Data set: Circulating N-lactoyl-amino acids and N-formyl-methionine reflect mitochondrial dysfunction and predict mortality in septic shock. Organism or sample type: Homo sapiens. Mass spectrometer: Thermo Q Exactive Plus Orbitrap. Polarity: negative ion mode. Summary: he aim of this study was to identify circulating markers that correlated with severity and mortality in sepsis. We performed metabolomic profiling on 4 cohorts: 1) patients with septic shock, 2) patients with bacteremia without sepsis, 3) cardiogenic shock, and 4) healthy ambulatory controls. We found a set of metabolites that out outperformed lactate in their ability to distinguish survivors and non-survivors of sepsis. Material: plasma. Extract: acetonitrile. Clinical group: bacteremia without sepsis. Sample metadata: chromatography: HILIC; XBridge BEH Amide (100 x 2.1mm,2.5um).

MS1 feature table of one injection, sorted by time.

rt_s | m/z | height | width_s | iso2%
112 | 213.044 | 2.4e4 | 10 | -
112 | 157.062 | 2.2e4 | 13 | -
112 | 268.997 | 2.0e4 | 10 | -
113 | 113.097 | 1.9e5 | 19 | -
113 | 149.061 | 1.5e5 | 18 | -
113 | 284.112 | 1.4e5 | 13 | -
113 | 80.965 | 8.9e4 | 15 | -
113 | 243.056 | 7.0e4 | 12 | -
113 | 421.144 | 6.3e4 | 9 | -
113 | 119.947 | 5.1e4 | 10 | -
113 | 211.029 | 4.2e4 | 13 | -
113 | 87.012 | 3.3e4 | 5 | -
113 | 133.051 | 2.9e4 | 9 | -
113 | 538.352 | 2.5e4 | 11 | -
114 | 188.072 | 3.1e5 | 19 | -
114 | 205.044 | 3.0e5 | 17 | -
114 | 481.281 | 8.4e4 | 12 | -
114 | 237.077 | 6.7e4 | 22 | -
114 | 83.037 | 4.2e4 | 11 | -
114 | 156.024 | 3.8e4 | 11 | -
114 | 162.020 | 3.6e4 | 17 | -
114 | 627.350 | 2.9e4 | 10 | -
114 | 172.040 | 2.8e4 | 27 | -
114 | 199.018 | 2.7e4 | 9 | -
114 | 397.223 | 2.6e4 | 23 | -
114 | 91.051 | 2.2e4 | 16 | -
114 | 78.959 | 2.1e4 | 13 | -
116 | 565.363 | 1.5e5 | 30 | -
116 | 158.871 | 1.2e5 | 17 | -
116 | 584.357 | 9.8e4 | 16 | -
116 | 213.017 | 4.2e4 | 9 | -
116 | 604.328 | 4.1e4 | 11 | -
116 | 197.093 | 3.9e4 | 23 | -
116 | 341.074 | 3.5e4 | 9 | -
116 | 532.299 | 3.0e4 | 10 | -
116 | 367.037 | 2.2e4 | 7 | -
116 | 140.035 | 2.2e4 | 16 | -
116 | 219.025 | 2.0e4 | 5 | -
117 | 254.982 | 7.5e5 | 7 | 4
117 | 222.992 | 2.9e5 | 12 | -
117 | 145.087 | 1.2e5 | 23 | -
117 | 160.040 | 7.1e4 | 15 | -
117 | 582.341 | 6.8e4 | 16 | -
117 | 162.866 | 4.4e4 | 15 | -
117 | 100.986 | 4.3e4 | 15 | -
117 | 181.995 | 4.2e4 | 13 | -
117 | 407.138 | 2.9e4 | 12 | -
117 | 435.252 | 2.9e4 | 31 | -
117 | 96.978 | 2.7e4 | 16 | -
117 | 313.079 | 2.7e4 | 60 | -
117 | 570.342 | 2.4e4 | 9 | -
118 | 116.929 | 3.9e5 | 15 | -
118 | 172.958 | 1.4e5 | 15 | -
118 | 127.076 | 5.5e4 | 28 | -
118 | 392.289 | 3.4e4 | 26 | -
118 | 168.981 | 3.0e4 | 10 | -
118 | 149.905 | 2.6e4 | 5 | -
118 | 309.156 | 2.6e4 | 9 | -
118 | 187.051 | 2.4e4 | 11 | -
118 | 531.306 | 2.4e4 | 12 | -
118 | 163.051 | 2.3e4 | 10 | -
118 | 154.947 | 1.9e4 | 9 | -
119 | 258.044 | 2.4e5 | 7 | -
119 | 242.176 | 2.1e5 | 19 | -
119 | 179.035 | 1.3e5 | 21 | -
119 | 197.043 | 1.2e5 | 16 | -
119 | 171.056 | 8.8e4 | 35 | -
119 | 186.077 | 7.1e4 | 18 | -
119 | 155.033 | 7.1e4 | 11 | -
119 | 145.041 | 6.4e4 | 42 | -
119 | 610.373 | 6.2e4 | 13 | -
119 | 227.129 | 5.2e4 | 11 | -
119 | 201.113 | 4.6e4 | 16 | -
119 | 166.984 | 4.3e4 | 13 | -
119 | 142.087 | 4.1e4 | 18 | -
119 | 147.045 | 4.0e4 | 16 | -
119 | 182.032 | 4.0e4 | 11 | -
119 | 196.994 | 3.4e4 | 11 | -
119 | 214.054 | 2.5e4 | 9 | -
119 | 171.066 | 2.5e4 | 10 | -
119 | 181.010 | 2.4e4 | 13 | -
119 | 98.967 | 2.4e4 | 7 | -
119 | 233.043 | 2.4e4 | 18 | -
119 | 294.179 | 2.4e4 | 11 | -
119 | 156.005 | 2.3e4 | 16 | -
119 | 271.094 | 2.3e4 | 7 | -
119 | 183.066 | 2.0e4 | 11 | -
120 | 165.056 | 6.4e5 | 21 | -
120 | 173.045 | 2.8e5 | 10 | -
120 | 178.815 | 2.3e5 | 4 | -
120 | 176.817 | 1.3e5 | 4 | -
120 | 239.093 | 4.2e4 | 21 | -
120 | 210.104 | 3.5e4 | 18 | -
120 | 554.310 | 2.4e4 | 9 | -
120 | 491.240 | 2.4e4 | 11 | -
120 | 88.049 | 2.3e4 | 16 | -
120 | 168.030 | 2.0e4 | 13 | -
120 | 187.061 | 2.0e4 | 11 | -
120 | 125.024 | 1.9e4 | 12 | -
120 | 191.033 | 1.9e4 | 6 | -
122 | 257.734 | 1.4e5 | 4 | -
122 | 259.731 | 1.3e5 | 4 | -
122 | 255.736 | 5.5e4 | 4 | -
123 | 80.914 | 5.5e4 | 12 | -
123 | 138.875 | 3.8e4 | 19 | -
123 | 207.066 | 2.3e4 | 19 | -
123 | 135.020 | 2.3e4 | 84 | -
124 | 222.765 | 4.0e5 | 17 | -
124 | 220.767 | 1.6e5 | 18 | -
124 | 885.550 | 1.6e5 | 10 | 25
124 | 254.970 | 7.7e4 | 8 | -
124 | 285.708 | 2.8e4 | 12 | -
124 | 451.307 | 2.6e4 | 26 | -
124 | 216.051 | 2.3e4 | 6 | -
125 | 169.850 | 6.6e5 | 18 | -
125 | 303.681 | 3.6e5 | 16 | -
125 | 301.683 | 3.2e5 | 16 | -
125 | 224.763 | 3.0e5 | 18 | -
125 | 305.679 | 2.0e5 | 16 | -
125 | 181.842 | 1.8e5 | 16 | -
125 | 233.067 | 1.6e5 | 13 | -
125 | 391.286 | 1.3e5 | 24 | -
125 | 375.605 | 1.1e5 | 12 | -
125 | 243.765 | 9.3e4 | 13 | -
125 | 377.603 | 8.5e4 | 12 | -
125 | 226.761 | 7.7e4 | 17 | -
125 | 252.972 | 6.6e4 | 8 | -
125 | 331.655 | 6.3e4 | 13 | -
125 | 385.023 | 5.8e4 | 12 | -
125 | 329.657 | 5.3e4 | 12 | -
125 | 331.130 | 5.3e4 | 28 | -
125 | 387.021 | 4.5e4 | 13 | -
125 | 307.677 | 4.4e4 | 15 | -
125 | 329.124 | 4.2e4 | 17 | -
125 | 417.052 | 4.0e4 | 17 | -
125 | 264.921 | 3.6e4 | 15 | -
125 | 349.029 | 3.4e4 | 11 | -
125 | 857.519 | 3.3e4 | 7 | -
125 | 255.965 | 2.9e4 | 11 | -
125 | 219.051 | 2.5e4 | 11 | -
125 | 215.994 | 2.5e4 | 42 | -
125 | 145.014 | 2.3e4 | 5 | -
125 | 164.899 | 2.2e4 | 16 | -
126 | 167.852 | 4.8e5 | 18 | -
126 | 248.768 | 2.7e5 | 16 | -
126 | 296.688 | 1.7e5 | 12 | -
126 | 531.179 | 4.5e4 | 12 | -
126 | 78.942 | 4.2e4 | 15 | -
126 | 444.052 | 2.9e4 | 16 | -
126 | 371.609 | 2.9e4 | 10 | -
126 | 175.872 | 2.6e4 | 8 | -
126 | 578.255 | 2.3e4 | 6 | -
126 | 286.740 | 2.3e4 | 12 | -
128 | 158.845 | 2.2e5 | 10 | -
128 | 250.766 | 2.2e5 | 16 | -
128 | 220.894 | 1.1e5 | 12 | -
128 | 176.850 | 8.2e4 | 16 | -
128 | 294.690 | 7.7e4 | 12 | -
128 | 561.207 | 6.3e4 | 10 | -
128 | 179.930 | 5.5e4 | 11 | -
128 | 563.205 | 5.5e4 | 11 | -
128 | 233.932 | 4.7e4 | 10 | -
128 | 177.870 | 4.5e4 | 11 | -
128 | 602.262 | 4.4e4 | 15 | -
128 | 861.550 | 4.0e4 | 12 | -
128 | 477.149 | 3.4e4 | 7 | -
128 | 447.203 | 3.4e4 | 18 | -
128 | 200.002 | 3.1e4 | 15 | -
128 | 253.967 | 3.0e4 | 10 | -
128 | 388.026 | 2.5e4 | 11 | -
128 | 133.051 | 2.5e4 | 7 | -
129 | 184.823 | 5.6e5 | 12 | -
129 | 160.843 | 4.7e5 | 11 | -
129 | 115.004 | 3.8e5 | 12 | -
129 | 205.901 | 1.7e5 | 11 | -
129 | 298.686 | 1.7e5 | 12 | -
129 | 216.898 | 1.1e5 | 12 | -
129 | 339.002 | 1.0e5 | 12 | -
129 | 198.799 | 9.7e4 | 12 | -
129 | 300.683 | 8.9e4 | 12 | -
129 | 598.251 | 8.4e4 | 13 | 89
129 | 203.903 | 8.0e4 | 11 | -
129 | 373.607 | 7.7e4 | 12 | -
129 | 252.764 | 5.6e4 | 16 | -
129 | 358.873 | 4.6e4 | 10 | -
129 | 245.763 | 4.2e4 | 12 | -
129 | 266.918 | 4.2e4 | 15 | -
129 | 122.000 | 2.3e4 | 26 | -
129 | 178.062 | 2.2e4 | 46 | -
129 | 231.934 | 2.1e4 | 5 | -
129 | 117.046 | 2.0e4 | 18 | -
130 | 180.827 | 6.1e5 | 12 | -
130 | 73.030 | 5.7e5 | 96 | -
130 | 218.896 | 2.2e5 | 12 | -
130 | 162.841 | 2.2e5 | 12 | -
130 | 97.041 | 2.1e5 | 109 | -
130 | 179.844 | 1.8e5 | 16 | -
130 | 246.770 | 1.2e5 | 17 | -
130 | 207.899 | 9.7e4 | 10 | -
130 | 118.911 | 6.2e4 | 17 | -
130 | 200.797 | 5.8e4 | 12 | -
130 | 196.801 | 5.1e4 | 12 | -
130 | 600.269 | 5.0e4 | 13 | -
130 | 356.876 | 4.7e4 | 11 | -
130 | 241.767 | 4.0e4 | 12 | -
130 | 479.148 | 3.8e4 | 8 | -
130 | 344.017 | 2.7e4 | 11 | -
130 | 270.928 | 2.7e4 | 11 | -
130 | 377.161 | 2.5e4 | 18 | -
130 | 680.155 | 2.5e4 | 12 | -
131 | 100.004 | 7.4e5 | 15 | -
131 | 574.252 | 4.8e5 | 15 | 94
131 | 171.848 | 2.0e5 | 18 | -
131 | 337.004 | 1.2e5 | 13 | -
131 | 299.685 | 1.1e5 | 16 | -
131 | 604.281 | 8.2e4 | 15 | -
131 | 602.286 | 8.2e4 | 13 | -
131 | 426.055 | 6.2e4 | 26 | -
131 | 411.056 | 5.9e4 | 15 | -
131 | 678.157 | 5.6e4 | 13 | -
131 | 181.928 | 5.1e4 | 12 | -
131 | 230.977 | 4.7e4 | 10 | -
131 | 833.519 | 3.9e4 | 8 | -
131 | 162.920 | 3.8e4 | 17 | -
131 | 268.930 | 3.5e4 | 11 | -
131 | 624.249 | 3.3e4 | 12 | -
131 | 257.078 | 3.1e4 | 12 | -
131 | 442.054 | 3.1e4 | 16 | -
131 | 142.923 | 3.0e4 | 12 | -
131 | 162.901 | 2.8e4 | 16 | -
131 | 569.366 | 2.8e4 | 29 | -
131 | 676.160 | 2.8e4 | 11 | -
131 | 373.102 | 2.5e4 | 16 | -
131 | 321.046 | 2.4e4 | 16 | -
131 | 601.253 | 2.3e4 | 12 | -
131 | 354.878 | 2.1e4 | 7 | -
133 | 211.072 | 1.6e5 | 12 | -
133 | 189.004 | 1.3e5 | 13 | -
133 | 603.350 | 1.2e5 | 30 | -
133 | 626.346 | 7.2e4 | 28 | -
133 | 120.909 | 6.2e4 | 21 | -
133 | 232.975 | 5.8e4 | 10 | -
133 | 161.009 | 5.6e4 | 13 | -
133 | 413.054 | 5.0e4 | 15 | -
133 | 656.274 | 3.9e4 | 45 | -
133 | 415.054 | 3.9e4 | 18 | -
133 | 160.922 | 3.9e4 | 17 | -
133 | 80.893 | 3.5e4 | 11 | -
133 | 176.905 | 2.8e4 | 15 | -
133 | 508.340 | 2.7e4 | 27 | -
133 | 333.653 | 2.6e4 | 12 | -
133 | 141.923 | 2.1e4 | 8 | -
133 | 102.056 | 2.0e4 | 22 | -
134 | 254.623 | 4.0e5 | 18 | -
134 | 151.051 | 3.1e5 | 13 | -
134 | 80.920 | 8.3e4 | 7 | -
134 | 78.922 | 7.8e4 | 7 | -
134 | 529.181 | 4.3e4 | 12 | -
134 | 111.045 | 4.0e4 | 33 | -
134 | 405.055 | 3.9e4 | 7 | -
134 | 554.310 | 3.3e4 | 17 | -
134 | 407.053 | 3.3e4 | 6 | -
134 | 174.907 | 3.2e4 | 11 | -
134 | 73.997 | 3.2e4 | 13 | -
134 | 622.252 | 2.8e4 | 12 | -
134 | 528.215 | 2.8e4 | 7 | -
134 | 510.253 | 2.8e4 | 16 | -
134 | 80.921 | 2.7e4 | 12 | -
134 | 130.041 | 2.6e4 | 42 | -
134 | 318.985 | 2.4e4 | 8 | -
134 | 78.922 | 2.3e4 | 11 | -
134 | 346.015 | 2.1e4 | 13 | -
135 | 124.040 | 6.1e4 | 32 | -
135 | 585.331 | 5.9e4 | 29 | -
135 | 318.017 | 5.0e4 | 5 | -
135 | 316.019 | 4.8e4 | 6 | -
135 | 564.350 | 3.1e4 | 28 | -
135 | 604.327 | 2.6e4 | 10 | -
135 | 526.217 | 2.5e4 | 7 | -
135 | 103.029 | 2.5e4 | 16 | -
135 | 287.705 | 2.5e4 | 13 | -
136 | 114.936 | 3.9e5 | 56 | -
136 | 106.044 | 1.0e5 | 17 | -
136 | 568.362 | 9.1e4 | 30 | -
136 | 165.894 | 9.0e4 | 11 | -
136 | 163.896 | 8.8e4 | 10 | -
136 | 319.005 | 4.7e4 | 10 | -
136 | 91.056 | 3.4e4 | 15 | -
136 | 113.061 | 3.4e4 | 29 | -
136 | 185.155 | 2.2e4 | 21 | -
136 | 566.347 | 2.1e4 | 12 | -
137 | 134.895 | 3.5e5 | 7 | -
137 | 156.991 | 2.7e5 | 100 | -
137 | 136.892 | 1.2e5 | 6 | -
137 | 257.734 | 1.0e5 | 7 | -
137 | 259.731 | 7.9e4 | 7 | -
137 | 226.956 | 7.3e4 | 18 | -
137 | 140.986 | 6.6e4 | 17 | -
137 | 228.954 | 6.6e4 | 17 | -
137 | 135.895 | 4.4e4 | 5 | -
137 | 136.877 | 4.3e4 | 18 | -
137 | 261.729 | 3.6e4 | 5 | -
137 | 321.002 | 2.9e4 | 9 | -
137 | 255.736 | 2.8e4 | 5 | -
137 | 107.025 | 2.6e4 | 112 | -
137 | 206.816 | 2.4e4 | 5 | -
137 | 295.140 | 2.2e4 | 10 | -
137 | 109.055 | 2.0e4 | 10 | -
139 | 113.036 | 1.0e5 | 16 | -
139 | 207.051 | 7.3e4 | 24 | -
139 | 181.051 | 6.1e4 | 24 | -
139 | 213.784 | 5.1e4 | 6 | -
139 | 204.818 | 4.9e4 | 9 | -
139 | 535.315 | 3.6e4 | 27 | -
139 | 526.294 | 3.5e4 | 13 | -
139 | 78.959 | 3.5e4 | 12 | -
139 | 600.331 | 3.1e4 | 24 | -
139 | 106.047 | 3.0e4 | 13 | -
139 | 436.284 | 2.4e4 | 6 | -
139 | 211.786 | 2.1e4 | 5 | -
140 | 556.326 | 6.0e5 | 15 | -
140 | 267.124 | 4.4e5 | 21 | -
140 | 524.278 | 2.6e5 | 16 | -
140 | 561.331 | 1.9e5 | 26 | -
140 | 540.331 | 1.6e5 | 24 | -
140 | 178.815 | 1.2e5 | 9 | -
140 | 580.327 | 1.2e5 | 13 | -
140 | 176.817 | 8.0e4 | 9 | -
140 | 180.813 | 5.4e4 | 9 | -
140 | 139.022 | 3.8e4 | 16 | -
140 | 239.079 | 3.6e4 | 11 | -
140 | 228.160 | 3.5e4 | 14 | -
140 | 202.821 | 3.1e4 | 7 | -
140 | 174.044 | 2.8e4 | 10 | -
140 | 416.022 | 2.7e4 | 46 | -
140 | 502.294 | 2.2e4 | 15 | -
140 | 213.113 | 2.2e4 | 10 | -
140 | 602.383 | 2.2e4 | 5 | -
141 | 130.066 | 2.6e5 | 19 | -
141 | 409.236 | 1.0e5 | 12 | -
141 | 105.038 | 7.9e4 | 27 | -
141 | 596.357 | 6.7e4 | 13 | -
141 | 183.027 | 5.7e4 | 17 | -
141 | 167.083 | 5.2e4 | 16 | -
141 | 183.007 | 4.9e4 | 19 | -
141 | 636.350 | 4.2e4 | 16 | -
141 | 504.308 | 3.2e4 | 22 | -
141 | 158.912 | 1.9e4 | 15 | -
142 | 500.279 | 3.7e5 | 17 | -
142 | 476.278 | 3.6e5 | 22 | -
142 | 480.309 | 3.1e5 | 26 | -
142 | 452.279 | 3.0e5 | 21 | -
142 | 129.019 | 2.1e5 | 21 | -
142 | 552.331 | 2.0e5 | 27 | -
142 | 530.302 | 1.6e5 | 12 | 26
142 | 431.218 | 4.9e4 | 11 | -
142 | 275.055 | 4.8e4 | 9 | -
142 | 119.050 | 4.2e4 | 21 | -
142 | 576.330 | 3.9e4 | 23 | -
142 | 540.366 | 3.4e4 | 28 | -
142 | 277.156 | 3.3e4 | 23 | -
142 | 578.309 | 3.2e4 | 14 | -
142 | 181.054 | 3.1e4 | 9 | -
142 | 638.330 | 3.1e4 | 9 | -
142 | 457.234 | 3.0e4 | 11 | -
142 | 640.309 | 2.7e4 | 10 | -
142 | 144.057 | 1.9e4 | 10 | -
144 | 174.056 | 4.2e5 | 19 | -
144 | 204.067 | 3.2e5 | 22 | -
144 | 478.294 | 1.8e5 | 19 | -
144 | 139.051 | 7.7e4 | 12 | -
144 | 491.240 | 4.4e4 | 14 | -
144 | 194.046 | 4.1e4 | 18 | -
144 | 158.989 | 2.5e4 | 32 | -
144 | 241.075 | 2.5e4 | 6 | -
145 | 123.056 | 4.2e4 | 62 | -
145 | 169.123 | 2.8e4 | 32 | -
145 | 205.009 | 2.5e4 | 13 | -
145 | 82.041 | 2.1e4 | 9 | -
146 | 113.024 | 1.5e5 | 11 | -
146 | 146.966 | 7.8e4 | 9 | -
146 | 119.947 | 4.4e4 | 6 | -
146 | 101.981 | 3.4e4 | 10 | -
146 | 167.837 | 3.2e4 | 11 | -
146 | 169.834 | 3.2e4 | 11 | -
146 | 105.955 | 2.0e4 | 15 | -
146 | 110.000 | 2.0e4 | 18 | -
147 | 125.900 | 7.7e4 | 22 | -
147 | 74.962 | 4.1e4 | 9 | -
147 | 92.928 | 3.6e4 | 6 | -
147 | 94.925 | 2.8e4 | 5 | -
147 | 162.866 | 2.4e4 | 9 | -
149 | 526.315 | 8.6e4 | 26 | -
149 | 222.937 | 2.7e4 | 5 | -
150 | 280.026 | 5.1e4 | 12 | -
150 | 143.916 | 3.5e4 | 26 | -
150 | 534.251 | 2.2e4 | 5 | -
151 | 98.967 | 9.8e4 | 19 | -
151 | 263.044 | 9.5e4 | 13 | -
151 | 182.989 | 9.3e4 | 23 | -
